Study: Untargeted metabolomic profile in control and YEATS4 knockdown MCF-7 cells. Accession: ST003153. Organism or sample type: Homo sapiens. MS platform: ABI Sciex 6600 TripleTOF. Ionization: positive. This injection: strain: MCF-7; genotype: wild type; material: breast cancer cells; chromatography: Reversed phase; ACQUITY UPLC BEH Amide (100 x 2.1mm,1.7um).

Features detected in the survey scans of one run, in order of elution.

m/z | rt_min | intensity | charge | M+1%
160.906 | 4.98 | 5.4e3 | - | -
298.824 | 4.99 | 1.8e3 | - | -
252.928 | 4.99 | 1.6e3 | - | -
514.721 | 5.01 | 7.1e3 | - | -
816.603 | 5.01 | 2.0e3 | - | -
530.841 | 5.01 | 1.8e3 | - | -
716.640 | 5.01 | 1.7e3 | - | -
615.682 | 5.01 | 1.7e3 | - | -
645.683 | 5.01 | 1.6e3 | - | -
696.665 | 5.01 | 1.6e3 | - | -
727.669 | 5.01 | 1.5e3 | - | -
414.761 | 5.02 | 1.0e4 | - | -
676.693 | 5.02 | 5.9e3 | - | -
294.940 | 5.02 | 5.7e3 | - | -
350.909 | 5.02 | 4.2e3 | - | -
378.801 | 5.02 | 4.1e3 | - | -
776.656 | 5.02 | 3.7e3 | - | -
778.649 | 5.02 | 2.2e3 | - | -
295.959 | 5.02 | 2.2e3 | - | -
318.796 | 5.02 | 2.0e3 | - | -
278.961 | 5.02 | 2.0e3 | - | -
580.719 | 5.02 | 1.5e3 | - | -
194.004 | 5.03 | 1.4e4 | - | -
286.115 | 5.03 | 1.0e4 | - | -
258.001 | 5.03 | 5.2e3 | - | -
225.977 | 5.03 | 4.4e3 | - | -
850.382 | 5.03 | 2.3e3 | - | -
552.693 | 5.03 | 2.2e3 | - | -
156.047 | 5.03 | 2.1e3 | - | -
227.039 | 5.03 | 2.0e3 | - | -
345.938 | 5.03 | 1.8e3 | - | -
593.731 | 5.03 | 1.7e3 | - | -
208.021 | 5.03 | 1.7e3 | - | -
490.902 | 5.03 | 1.6e3 | - | -
1010.579 | 5.03 | 1.6e3 | - | -
564.708 | 5.03 | 1.6e3 | - | -
644.696 | 5.03 | 1.6e3 | - | -
636.747 | 5.03 | 1.5e3 | - | -
652.653 | 5.03 | 1.4e3 | - | -
392.921 | 5.04 | 9.4e3 | 1 | 9
810.652 | 5.04 | 5.3e3 | 1 | 36
289.970 | 5.04 | 5.2e3 | - | -
387.951 | 5.04 | 5.2e3 | - | -
179.987 | 5.04 | 5.1e3 | - | -
864.363 | 5.04 | 4.8e3 | 1 | 40
291.985 | 5.04 | 4.3e3 | - | -
389.966 | 5.04 | 3.9e3 | - | -
712.672 | 5.04 | 3.5e3 | - | -
864.731 | 5.04 | 2.3e3 | - | -
660.709 | 5.04 | 2.0e3 | - | -
613.701 | 5.04 | 2.0e3 | - | -
972.618 | 5.04 | 1.9e3 | - | -
642.722 | 5.04 | 1.9e3 | - | -
641.734 | 5.04 | 1.8e3 | - | -
741.698 | 5.04 | 1.8e3 | - | -
872.652 | 5.04 | 1.8e3 | 1 | 45
750.634 | 5.04 | 1.7e3 | - | -
844.636 | 5.04 | 1.5e3 | - | -
428.812 | 5.06 | 1.3e4 | - | -
626.850 | 5.06 | 1.1e4 | - | -
668.768 | 5.06 | 1.0e4 | 1 | 17
666.785 | 5.06 | 9.9e3 | 1 | 17
194.911 | 5.06 | 9.8e3 | - | -
670.755 | 5.06 | 8.6e3 | - | -
486.856 | 5.06 | 8.6e3 | - | -
180.877 | 5.06 | 8.5e3 | - | -
526.792 | 5.06 | 7.9e3 | - | -
608.744 | 5.06 | 7.7e3 | 1 | 23
768.735 | 5.06 | 7.1e3 | 1 | 20
584.838 | 5.06 | 7.0e3 | - | -
574.744 | 5.06 | 7.0e3 | 1 | 12
808.671 | 5.06 | 6.7e3 | 1 | 31
766.750 | 5.06 | 6.5e3 | 1 | 26
672.735 | 5.06 | 6.5e3 | - | -
708.707 | 5.06 | 5.5e3 | 1 | 36
806.690 | 5.06 | 5.3e3 | - | -
96.930 | 5.06 | 5.0e3 | - | -
772.696 | 5.06 | 4.8e3 | - | -
706.723 | 5.06 | 4.6e3 | - | -
764.769 | 5.06 | 4.1e3 | - | -
624.774 | 5.06 | 3.7e3 | - | -
966.681 | 5.06 | 3.3e3 | 1 | 24
566.729 | 5.06 | 3.2e3 | - | -
910.615 | 5.06 | 3.2e3 | 1 | 35
586.836 | 5.06 | 3.2e3 | - | -
238.921 | 5.06 | 3.2e3 | - | -
336.901 | 5.06 | 3.1e3 | - | -
964.700 | 5.06 | 3.0e3 | - | -
804.704 | 5.06 | 2.8e3 | - | -
866.721 | 5.06 | 2.7e3 | - | -
1066.641 | 5.06 | 2.6e3 | - | -
611.719 | 5.06 | 2.6e3 | - | -
746.657 | 5.06 | 2.5e3 | - | -
218.950 | 5.06 | 2.5e3 | - | -
722.756 | 5.06 | 2.5e3 | - | -
1064.659 | 5.06 | 2.5e3 | - | -
648.679 | 5.06 | 2.4e3 | - | -
868.695 | 5.06 | 2.4e3 | - | -
1068.624 | 5.06 | 2.3e3 | - | -
962.714 | 5.06 | 2.2e3 | - | -
